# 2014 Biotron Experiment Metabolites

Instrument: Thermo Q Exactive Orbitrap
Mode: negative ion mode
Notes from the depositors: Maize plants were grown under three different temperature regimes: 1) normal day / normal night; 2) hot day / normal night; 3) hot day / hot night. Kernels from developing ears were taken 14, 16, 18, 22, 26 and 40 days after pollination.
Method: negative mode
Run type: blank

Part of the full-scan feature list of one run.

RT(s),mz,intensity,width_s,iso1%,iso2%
636,170.9443,1.1e5,13,-,-
636,130.9655,2.4e4,38,-,-
636,227.1285,1.5e4,4,-,-
636,140.9861,6.7e4,2,-,-
636,112.9606,2.0e4,14,-,-
636,343.2119,1.5e4,3,-,-
637,118.9267,4.5e4,4,-,-
637,112.9538,4.2e4,3,-,-
637,90.9804,3.4e4,5,-,-
637,113.0160,2.5e4,3,-,-
637,301.0719,4.0e4,5,14,-
638,397.2195,9.9e4,6,25,-
638,168.0300,3.5e4,8,-,-
638,198.8941,2.3e4,8,-,-
638,72.9924,2.1e4,2,-,-
638,247.0583,2.0e4,2,-,-
638,134.0471,1.9e4,2,-,-
639,465.2073,3.3e4,7,-,-
639,203.1289,2.5e4,16,-,-
639,168.9891,1.7e4,5,-,-
639,94.9247,1.7e4,2,-,-
639,126.0196,1.6e4,10,-,-
639,135.0199,1.6e4,5,-,-
639,232.9347,1.6e4,4,-,-
639,218.9996,1.5e4,2,-,-
639,180.0789,4.3e4,6,-,-
639,157.0867,3.2e4,10,-,-
639,185.1181,2.1e4,7,-,-
639,140.9861,7.7e4,1,-,-
639,179.0712,4.4e4,6,16,-
639,113.0172,4.3e4,8,-,-
639,144.9772,1.7e4,4,-,-
639,219.8929,1.7e4,5,-,-
639,275.9182,1.6e4,3,-,-
640,146.9610,1.3e5,13,-,-
640,241.1054,2.0e4,3,-,-
640,93.0075,1.0e5,17,-,-
640,173.1180,6.2e4,5,-,-
640,488.8935,2.9e4,21,-,-
640,112.9548,2.7e4,2,-,-
